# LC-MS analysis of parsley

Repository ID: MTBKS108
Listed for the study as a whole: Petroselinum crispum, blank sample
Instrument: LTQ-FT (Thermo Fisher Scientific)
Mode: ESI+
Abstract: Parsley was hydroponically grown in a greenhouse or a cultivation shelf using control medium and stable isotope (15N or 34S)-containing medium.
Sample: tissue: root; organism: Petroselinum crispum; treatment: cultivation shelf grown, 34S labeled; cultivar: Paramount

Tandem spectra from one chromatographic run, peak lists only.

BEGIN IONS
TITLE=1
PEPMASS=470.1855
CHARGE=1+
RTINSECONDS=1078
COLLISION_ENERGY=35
452.6657 21
437.2119 10
433.9286 38
425.3476 18
424.1593 63
415.9942 12
395.4751 9
377.9899 46
363.6696 10
340.7607 87
337.7951 86
300.6771 9
294.7667 61
291.9324 38
266.2527 12
262.1182 100
258.7926 45
245.0178 18
END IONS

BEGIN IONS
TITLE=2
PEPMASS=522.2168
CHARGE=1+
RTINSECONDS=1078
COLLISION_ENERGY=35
395.2413 6
353.3280 2
344.2098 1
183.1245 11
182.0077 100
166.1106 2
165.0441 16
END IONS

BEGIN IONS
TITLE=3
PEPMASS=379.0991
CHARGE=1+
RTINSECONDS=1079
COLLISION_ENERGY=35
361.1287 52
360.4030 13
351.1819 5
342.8459 7
333.0099 7
320.8407 16
318.3591 6
316.7913 9
314.2159 6
310.8765 5
288.9605 8
288.3108 6
249.9681 11
247.1288 100
245.0533 9
205.1843 6
181.0747 31
146.9594 5
END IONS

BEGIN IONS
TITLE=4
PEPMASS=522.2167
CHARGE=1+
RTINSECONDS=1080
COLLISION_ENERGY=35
393.1293 1
314.2047 3
182.0027 100
165.0647 17
147.0158 1
END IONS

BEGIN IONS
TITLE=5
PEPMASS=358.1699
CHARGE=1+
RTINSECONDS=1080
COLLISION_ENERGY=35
340.7799 59
339.7361 10
313.9313 1
295.0027 100
276.8381 3
258.7245 44
240.9048 4
226.1083 4
223.1643 1
208.9509 16
178.9543 3
162.8724 3
150.1363 3
133.0143 2
114.9907 9
END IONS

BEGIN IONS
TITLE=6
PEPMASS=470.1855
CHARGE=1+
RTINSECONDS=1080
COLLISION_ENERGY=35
452.3439 15
451.2944 15
446.9648 8
435.2409 21
424.3191 33
380.4282 12
358.1171 9
352.0661 10
340.9224 35
339.8864 8
337.8423 100
336.9517 8
336.0167 10
295.0173 52
294.2320 20
261.9282 61
258.9281 7
245.8217 8
END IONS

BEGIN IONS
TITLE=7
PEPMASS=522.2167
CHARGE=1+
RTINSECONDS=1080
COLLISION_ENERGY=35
395.0878 8
353.2626 1
343.9925 1
184.0678 1
183.1100 14
182.0270 100
165.9762 4
165.0143 13
END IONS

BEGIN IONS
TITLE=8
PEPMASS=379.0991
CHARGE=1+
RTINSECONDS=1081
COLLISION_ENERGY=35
370.2670 4
361.1903 100
358.1171 6
343.2194 19
332.8444 16
319.1073 10
313.8840 26
306.1487 6
305.3290 11
289.0773 4
272.1578 10
256.0518 8
247.0814 48
245.0756 15
231.1569 5
184.0535 9
181.8388 13
181.1082 37
END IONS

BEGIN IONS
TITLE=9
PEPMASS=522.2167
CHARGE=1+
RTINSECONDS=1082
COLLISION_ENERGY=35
314.1021 3
182.0120 100
165.0596 17
END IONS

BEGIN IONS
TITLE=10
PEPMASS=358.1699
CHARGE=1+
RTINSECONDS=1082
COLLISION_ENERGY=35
340.6751 48
294.8655 100
276.8583 2
258.8511 28
257.9408 5
241.0855 2
226.1176 3
208.8028 11
178.9533 2
162.9491 2
150.0522 3
132.8947 1
114.9604 6
END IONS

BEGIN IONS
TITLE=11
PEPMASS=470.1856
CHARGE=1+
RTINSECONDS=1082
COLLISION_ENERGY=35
452.2064 29
433.7726 6
424.8795 5
424.2639 15
365.2191 6
363.1963 12
341.1965 50
337.9881 100
323.1832 8
310.3348 8
308.0132 6
301.2537 14
295.2917 14
267.2731 8
261.9810 91
260.2737 7
259.0554 8
182.1372 9
END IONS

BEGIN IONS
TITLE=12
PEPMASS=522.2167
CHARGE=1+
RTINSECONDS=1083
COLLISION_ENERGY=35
395.1143 7
344.1550 2
184.1056 2
183.0883 13
182.0296 100
166.0540 2
164.9683 15
END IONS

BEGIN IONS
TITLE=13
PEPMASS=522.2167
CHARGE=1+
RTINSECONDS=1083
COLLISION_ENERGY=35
504.8242 1
442.1384 1
394.0936 9
393.0340 1
391.9122 1
390.8149 2
361.2762 2
353.0897 2
345.1917 2
315.1869 1
314.1573 3
271.0084 1
183.1082 40
182.0660 100
166.0283 8
165.0894 22
148.1175 1
END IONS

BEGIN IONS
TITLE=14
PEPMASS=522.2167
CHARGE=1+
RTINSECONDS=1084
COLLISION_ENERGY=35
314.1398 3
182.0426 100
165.0543 17
146.9579 1
END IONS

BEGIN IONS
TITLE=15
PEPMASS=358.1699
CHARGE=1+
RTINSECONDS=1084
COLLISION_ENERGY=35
340.7723 54
340.0410 9
339.1634 5
294.9536 100
294.2512 16
292.9607 1
276.7851 2
258.8639 29
258.1284 7
240.8816 3
226.1144 3
208.8500 16
178.8111 3
163.0491 2
150.1188 2
132.9666 1
114.9851 8
END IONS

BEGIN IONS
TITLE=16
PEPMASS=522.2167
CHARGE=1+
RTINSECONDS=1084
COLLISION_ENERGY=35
395.1246 6
344.3697 1
314.8187 2
184.0878 2
183.0404 19
181.9802 100
166.0910 4
165.0796 15
END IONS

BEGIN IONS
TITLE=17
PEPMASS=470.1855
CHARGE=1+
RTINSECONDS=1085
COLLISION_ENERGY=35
460.8606 13
451.9462 19
424.2479 18
410.9337 12
365.8370 20
365.0898 18
341.2278 51
337.9594 100
322.1024 17
306.1933 11
296.1575 13
294.8394 44
291.8543 21
267.2701 12
266.0804 27
262.0443 17
261.2358 29
249.1218 15
END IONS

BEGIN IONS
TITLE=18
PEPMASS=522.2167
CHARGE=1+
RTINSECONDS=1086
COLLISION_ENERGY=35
314.0961 3
182.0796 100
165.0523 17
147.0594 1
END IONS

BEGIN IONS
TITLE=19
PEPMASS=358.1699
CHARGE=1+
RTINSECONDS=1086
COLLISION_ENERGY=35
340.8678 36
340.0651 8
339.2584 3
294.8896 100
276.8318 3
258.8869 31
257.9951 7
241.1638 1
226.1068 3
208.8764 12
179.0873 2
162.9725 3
150.0303 2
132.9990 1
114.9850 7
END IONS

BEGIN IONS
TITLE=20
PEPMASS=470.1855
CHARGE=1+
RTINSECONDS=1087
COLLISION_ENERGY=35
452.1491 28
433.8643 20
424.2263 17
416.9861 11
412.8043 10
354.2476 8
341.1537 13
337.7551 80
321.3262 7
295.0352 45
291.8360 21
290.0173 42
261.8426 100
259.9055 19
258.7876 38
181.9236 5
180.8740 21
145.0235 12
END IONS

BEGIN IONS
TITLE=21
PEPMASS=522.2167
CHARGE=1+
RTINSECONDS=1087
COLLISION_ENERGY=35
505.2620 2
442.2118 2
393.8806 9
390.9282 2
364.1736 3
363.0870 2
361.1081 1
352.3927 2
315.1533 3
314.1044 3
272.2838 2
235.9892 1
183.1062 51
182.0672 100
166.0930 8
165.0558 16
END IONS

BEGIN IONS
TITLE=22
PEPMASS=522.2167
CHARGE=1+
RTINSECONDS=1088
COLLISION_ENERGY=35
314.0792 4
182.0135 100
164.9914 16
END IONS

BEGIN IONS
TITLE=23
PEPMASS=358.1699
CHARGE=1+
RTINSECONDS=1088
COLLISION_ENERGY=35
340.7491 50
295.0717 100
276.9129 1
258.8456 35
257.9168 3
240.9206 3
226.0831 2
208.9073 15
178.9448 3
162.9713 3
150.1188 3
144.9789 1
132.9341 1
127.0525 1
114.9173 7
END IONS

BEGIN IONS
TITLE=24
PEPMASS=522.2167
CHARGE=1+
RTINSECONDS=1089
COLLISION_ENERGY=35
476.1928 1
441.7018 2
422.5018 1
394.0444 7
392.8820 2
391.0662 2
365.0754 1
364.1201 5
353.2397 4
352.0168 2
345.1146 2
315.1332 3
314.1921 1
183.0699 59
181.9712 100
166.0557 7
165.0025 10
148.1618 1
END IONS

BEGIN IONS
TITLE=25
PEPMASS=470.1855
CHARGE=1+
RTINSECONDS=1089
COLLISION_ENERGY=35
452.3262 32
451.5046 8
438.2772 13
437.1481 8
423.8451 47
382.2026 25
379.6614 13
365.2509 10
341.1888 54
337.8367 100
320.7776 24
295.2483 31
292.1259 20
275.8410 7
262.2442 41
259.1348 41
243.9194 27
181.9984 31
END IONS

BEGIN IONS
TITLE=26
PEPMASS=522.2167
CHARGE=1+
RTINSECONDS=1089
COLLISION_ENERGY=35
395.2150 3
361.1249 1
353.2344 2
344.0956 2
184.0327 2
183.1118 17
182.0243 100
166.0396 2
165.0151 16
END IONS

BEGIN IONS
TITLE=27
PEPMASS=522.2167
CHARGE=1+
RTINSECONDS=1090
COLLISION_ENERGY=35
314.1165 4
182.0186 100
164.9913 19
END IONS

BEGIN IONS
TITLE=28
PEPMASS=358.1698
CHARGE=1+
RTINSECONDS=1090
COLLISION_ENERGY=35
340.8196 56
339.8237 6
338.8905 1
294.9776 100
294.2819 21
258.8657 37
257.9504 7
241.0868 2
226.0973 3
208.8107 13
178.7809 4
163.0073 2
150.0522 2
132.8840 1
114.9769 7
END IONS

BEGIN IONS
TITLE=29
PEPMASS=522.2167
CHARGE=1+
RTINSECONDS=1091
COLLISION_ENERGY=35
477.5673 2
394.1783 10
393.1144 3
391.2032 2
364.1915 1
353.3046 2
352.2997 5
344.9290 1
314.8975 3
313.7993 2
183.1180 54
182.0612 100
165.9670 10
164.9902 17
END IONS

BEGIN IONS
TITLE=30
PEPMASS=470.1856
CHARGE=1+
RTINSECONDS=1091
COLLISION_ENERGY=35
452.4951 27
451.7443 30
429.0055 9
424.2484 33
405.1314 19
388.6999 6
380.2039 6
341.0632 64
340.2840 39
338.0990 100
294.8973 71
291.8207 15
289.0808 14
266.0125 13
262.7221 17
261.7587 87
259.1509 6
243.8727 5
END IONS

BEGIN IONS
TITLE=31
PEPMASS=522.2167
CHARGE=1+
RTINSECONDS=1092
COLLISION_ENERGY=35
314.1636 2
182.0003 100
165.0662 16
END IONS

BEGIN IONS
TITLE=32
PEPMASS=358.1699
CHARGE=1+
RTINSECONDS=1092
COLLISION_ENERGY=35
340.8166 55
339.7794 6
338.8110 2
294.9657 100
294.3264 28
276.8100 1
258.9128 34
258.1419 9
241.0248 1
228.9810 1
226.0227 3
208.9907 13
178.9103 3
162.8927 2
149.9565 3
144.9788 1
132.9429 2
114.9734 7
END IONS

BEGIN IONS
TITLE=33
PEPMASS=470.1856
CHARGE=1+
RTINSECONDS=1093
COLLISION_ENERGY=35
441.9307 4
423.8139 47
390.2561 11
381.3974 4
377.1414 9
366.2824 4
364.4031 6
352.3929 6
340.7451 30
338.1483 100
337.2673 19
295.1328 39
294.3393 6
289.2515 6
260.2018 12
258.8137 9
232.2423 7
182.1383 6
END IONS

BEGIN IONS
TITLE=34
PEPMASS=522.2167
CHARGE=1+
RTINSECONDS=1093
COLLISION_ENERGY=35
395.1343 4
361.8506 2
353.3222 4
344.2155 2
315.2362 1
184.1581 1
183.0599 19
182.0424 100
166.1057 3
165.0893 16
END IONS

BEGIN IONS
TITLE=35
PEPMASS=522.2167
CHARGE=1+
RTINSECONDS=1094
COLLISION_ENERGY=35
314.1351 3
182.0895 100
165.0326 14
END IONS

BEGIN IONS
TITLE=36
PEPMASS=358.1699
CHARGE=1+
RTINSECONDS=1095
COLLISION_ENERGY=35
340.8638 41
339.9113 9
338.6781 1
294.8528 100
258.8476 28
258.1048 10
240.9303 3
226.1088 3
208.8462 10
178.9539 2
162.9882 2
150.1116 2
133.0201 1
115.0193 7
END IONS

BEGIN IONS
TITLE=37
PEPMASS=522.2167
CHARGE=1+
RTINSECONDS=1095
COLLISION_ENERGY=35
505.1863 1
394.1053 7
393.2473 2
391.1079 5
364.1540 2
363.2109 1
361.4092 1
344.9950 1
315.2021 3
314.2595 2
272.0343 1
182.9874 46
182.0126 100
165.9243 6
164.9225 19
END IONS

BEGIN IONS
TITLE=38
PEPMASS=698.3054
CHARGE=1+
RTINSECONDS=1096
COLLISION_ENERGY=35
662.6685 47
661.7983 100
600.2242 61
598.5675 32
551.4247 38
548.1235 23
522.0287 9
518.1308 20
517.1829 34
END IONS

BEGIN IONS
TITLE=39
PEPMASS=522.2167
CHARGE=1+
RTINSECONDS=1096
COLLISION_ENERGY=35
314.0914 4
181.9664 100
165.0260 16
147.0106 1
END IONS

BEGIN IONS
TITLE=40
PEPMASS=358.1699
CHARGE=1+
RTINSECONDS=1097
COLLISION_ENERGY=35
340.7967 53
340.0309 6
339.2024 4
295.0512 100
292.9113 1
276.9050 1
258.7771 43
257.9438 5
241.0266 3
226.1053 4
208.9247 14
178.8505 4
163.0252 2
150.0461 3
145.0920 1
133.0095 2
114.9886 8
END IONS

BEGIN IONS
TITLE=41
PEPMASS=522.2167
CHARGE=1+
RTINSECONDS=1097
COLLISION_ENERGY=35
424.9441 3
394.0536 6
393.0074 2
391.0659 2
364.1898 2
353.0878 3
352.2143 3
315.2388 4
314.1376 3
286.3515 1
183.1404 51
182.0348 100
166.1033 6
165.0280 20
146.9140 1
END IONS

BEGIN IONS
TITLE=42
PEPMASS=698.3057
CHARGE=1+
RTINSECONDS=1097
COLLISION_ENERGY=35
680.3162 43
662.2571 75
652.1010 65
526.9446 100
476.4397 20
363.9564 65
307.0618 40
END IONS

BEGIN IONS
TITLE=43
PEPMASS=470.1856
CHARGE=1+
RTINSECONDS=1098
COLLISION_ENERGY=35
452.4233 14
425.3624 25
424.0805 60
379.1914 23
366.2491 43
365.1616 17
341.0556 32
340.1857 34
338.3570 45
337.7486 100
335.9591 27
295.2142 22
290.2944 32
289.0615 16
266.0714 36
261.8999 93
241.0885 15
208.9241 35
END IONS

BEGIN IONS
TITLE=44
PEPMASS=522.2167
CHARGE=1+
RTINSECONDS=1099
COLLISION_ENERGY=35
314.1854 4
182.0464 100
165.0781 16
147.0195 1
END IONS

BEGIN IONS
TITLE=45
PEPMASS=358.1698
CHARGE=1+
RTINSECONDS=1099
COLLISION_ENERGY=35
340.6625 51
339.3714 3
294.9174 100
294.3010 18
293.2036 1
277.0237 2
258.7796 33
257.8009 4
241.1222 1
226.0543 3
208.9484 12
179.0369 2
162.9374 1
150.1224 2
145.0036 1
132.9395 1
114.9468 7
END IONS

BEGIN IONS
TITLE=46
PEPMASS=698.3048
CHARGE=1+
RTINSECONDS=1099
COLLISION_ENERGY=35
680.0873 36
610.2393 100
600.6238 12
576.3348 27
566.3540 41
562.0362 10
550.1592 58
438.6710 59
405.4363 40
358.3014 18
END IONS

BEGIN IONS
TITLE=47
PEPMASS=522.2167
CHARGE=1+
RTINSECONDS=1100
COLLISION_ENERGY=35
479.2068 2
419.0731 1
394.0005 8
393.0950 2
391.0356 3
390.4146 2
387.2852 1
365.2023 2
363.0706 2
353.1636 2
345.1608 2
315.1514 2
314.2745 1
294.2106 3
183.0252 50
182.0448 100
166.0815 5
165.0614 11
END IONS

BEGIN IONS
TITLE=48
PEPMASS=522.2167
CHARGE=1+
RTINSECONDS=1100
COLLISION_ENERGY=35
419.1473 1
395.1755 4
361.8724 2
354.1141 2
353.2210 3
344.0396 2
184.0099 3
183.1132 16
182.0178 100
165.9805 1
165.0144 16
END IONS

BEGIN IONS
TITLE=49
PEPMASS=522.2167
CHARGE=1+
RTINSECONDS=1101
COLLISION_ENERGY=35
314.1238 3
182.0195 100
165.0752 16
147.0935 1
END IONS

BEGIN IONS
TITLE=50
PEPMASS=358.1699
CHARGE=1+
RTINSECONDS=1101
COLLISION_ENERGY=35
340.7831 39
339.9518 11
294.8619 100
293.2387 1
277.1933 1
258.7900 35
257.9523 4
240.9836 2
226.1022 1
208.9617 10
178.8095 2
162.9616 3
149.9985 2
133.0169 1
114.9527 7
END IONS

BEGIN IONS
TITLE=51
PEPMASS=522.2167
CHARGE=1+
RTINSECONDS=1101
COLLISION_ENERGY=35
456.6838 1
394.2214 4
392.9910 1
391.0161 2
364.1911 1
353.1197 3
352.2014 3
345.1302 2
314.1098 2
183.0473 38
182.0663 100
166.1144 10
165.0318 16
END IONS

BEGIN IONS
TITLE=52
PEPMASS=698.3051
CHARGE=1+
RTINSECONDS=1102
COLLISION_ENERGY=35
621.6142 19
615.3083 46
601.8266 100
END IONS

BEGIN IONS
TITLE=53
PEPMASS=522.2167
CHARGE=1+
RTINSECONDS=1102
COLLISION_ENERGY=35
395.1230 4
352.8985 3
344.1653 2
184.0347 1
183.1102 24
182.0099 100
166.0764 3
164.9656 17
END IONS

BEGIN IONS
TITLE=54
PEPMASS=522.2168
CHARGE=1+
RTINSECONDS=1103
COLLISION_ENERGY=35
314.1023 2
182.0318 100
164.9622 17
END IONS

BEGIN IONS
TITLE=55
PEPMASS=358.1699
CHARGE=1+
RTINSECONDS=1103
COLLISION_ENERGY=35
340.8548 43
339.9207 9
295.0142 100
294.2598 21
277.0164 2
258.8760 33
257.9853 9
241.1609 2
226.0078 3
208.8156 14
178.8484 3
162.9658 2
150.0316 2
133.0293 1
114.8998 7
END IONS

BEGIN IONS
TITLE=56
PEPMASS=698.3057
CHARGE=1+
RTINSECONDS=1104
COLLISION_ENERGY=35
680.2537 100
654.4230 38
600.2603 26
569.2518 56
547.9016 47
492.3806 68
436.0237 69
384.8107 31
358.0317 67
342.2330 68
END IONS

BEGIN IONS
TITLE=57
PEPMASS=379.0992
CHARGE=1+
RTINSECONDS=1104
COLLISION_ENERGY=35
361.0556 100
335.0831 10
333.2538 13
332.1824 18
323.2205 8
320.9823 6
319.1632 21
312.9156 7
305.2546 23
288.2863 16
275.2556 14
266.9681 7
264.7179 23
257.1095 11
250.1711 17
247.1266 54
182.0347 8
181.1121 11
END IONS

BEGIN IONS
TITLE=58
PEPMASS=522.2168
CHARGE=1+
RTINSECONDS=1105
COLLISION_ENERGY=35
314.1012 3
181.9908 100
164.9741 18
END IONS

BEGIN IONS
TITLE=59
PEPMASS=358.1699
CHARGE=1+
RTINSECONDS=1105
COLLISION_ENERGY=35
340.9377 32
340.2347 14
339.3577 3
294.8541 100
292.7914 1
276.9023 2
258.7867 30
257.8362 5
240.9478 1
226.0185 1
208.9186 11
178.9828 2
163.0378 2
149.9730 3
132.8650 2
114.9071 6
END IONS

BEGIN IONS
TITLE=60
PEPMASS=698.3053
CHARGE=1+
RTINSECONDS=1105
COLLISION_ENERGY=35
580.8986 100
500.6011 80
396.1553 23
381.1610 61
301.0387 80
260.1075 13
END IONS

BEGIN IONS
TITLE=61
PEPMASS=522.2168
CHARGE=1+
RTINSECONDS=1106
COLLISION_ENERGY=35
504.2632 1
423.0157 3
395.2462 1
394.0847 7
393.0374 2
364.0095 2
361.3347 2
353.2123 2
352.3336 6
345.1395 3
315.1095 3
314.2775 3
242.2433 1
183.1156 54
182.0477 100
166.1784 7
165.0891 17
END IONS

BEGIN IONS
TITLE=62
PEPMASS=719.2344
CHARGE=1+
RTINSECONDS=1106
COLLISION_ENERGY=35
613.4582 88
587.2894 24
537.3339 32
527.1638 25
454.6589 21
424.0894 100
395.0402 53
END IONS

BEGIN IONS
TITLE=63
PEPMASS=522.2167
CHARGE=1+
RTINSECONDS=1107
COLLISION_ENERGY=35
314.1211 4
182.0245 100
165.0472 16
END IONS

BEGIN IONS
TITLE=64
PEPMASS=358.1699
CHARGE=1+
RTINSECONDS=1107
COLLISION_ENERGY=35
340.6761 46
294.8561 100
292.9395 1
276.8044 1
258.9657 28
258.3101 8
257.2122 1
240.7592 1
226.0850 2
208.8795 12
178.7921 2
162.9196 2
150.0242 3
133.0333 1
114.9488 7
END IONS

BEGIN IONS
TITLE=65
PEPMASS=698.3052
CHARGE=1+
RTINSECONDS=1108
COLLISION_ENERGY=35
651.8618 69
568.9774 46
565.2733 100
415.9565 86
364.0536 52
347.1492 76
323.2681 66
END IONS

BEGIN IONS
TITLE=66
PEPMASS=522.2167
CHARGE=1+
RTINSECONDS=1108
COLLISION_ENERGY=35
504.1705 1
459.4683 1
394.1492 7
393.1603 4
390.7188 3
364.1385 2
363.0888 2
353.2015 6
352.4341 6
345.1174 1
314.1533 3
183.1379 47
181.9950 100
166.0040 8
165.0544 11
148.0405 1
147.0478 1
END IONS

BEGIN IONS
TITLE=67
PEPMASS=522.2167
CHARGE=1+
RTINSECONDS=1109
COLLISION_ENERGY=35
314.0560 4
182.0042 100
164.9567 17
END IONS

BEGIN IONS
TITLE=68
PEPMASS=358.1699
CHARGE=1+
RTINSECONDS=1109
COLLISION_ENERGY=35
340.8146 42
339.9396 3
339.2177 3
294.8826 100
277.0412 2
258.7372 35
241.0233 2
226.1044 2
208.8230 11
163.0150 2
150.1266 2
114.9623 6
END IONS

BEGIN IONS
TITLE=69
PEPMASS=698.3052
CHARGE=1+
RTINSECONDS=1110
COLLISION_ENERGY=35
680.0045 100
566.0023 14
END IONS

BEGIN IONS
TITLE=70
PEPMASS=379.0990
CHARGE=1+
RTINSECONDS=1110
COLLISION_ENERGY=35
363.2053 10
362.2190 25
361.1815 62
360.1803 38
333.3998 11
318.9601 25
307.8360 9
305.3333 20
264.8036 7
249.1136 16
246.9844 100
230.9137 10
205.1554 7
200.9808 11
186.9333 8
181.1518 32
146.1608 15
136.9533 8
END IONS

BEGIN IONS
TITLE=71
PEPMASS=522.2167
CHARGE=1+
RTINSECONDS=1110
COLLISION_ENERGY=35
504.7144 1
394.2078 8
393.2075 3
390.9783 3
389.6570 2
353.2123 3
352.2522 5
345.0488 2
315.1623 3
314.0743 1
272.2679 2
259.1103 1
183.0819 46
182.0319 100
166.1224 9
165.0391 21
END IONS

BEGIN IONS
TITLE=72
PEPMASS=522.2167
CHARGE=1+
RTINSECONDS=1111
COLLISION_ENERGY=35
314.2445 3
182.0220 100
165.0762 17
147.0778 1
END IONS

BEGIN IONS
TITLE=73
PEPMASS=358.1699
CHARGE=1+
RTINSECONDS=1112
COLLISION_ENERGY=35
340.8098 40
340.1361 14
339.1795 1
295.0376 100
294.2295 17
277.1088 2
258.7365 34
241.0189 2
226.0450 3
208.9213 12
178.8154 4
162.9518 3
149.9057 3
132.8678 1
114.9975 6
END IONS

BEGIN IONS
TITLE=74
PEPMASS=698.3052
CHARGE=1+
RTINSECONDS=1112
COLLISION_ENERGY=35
630.4625 78
564.4025 23
533.3104 100
517.0763 16
488.9404 31
472.2694 36
371.8995 17
END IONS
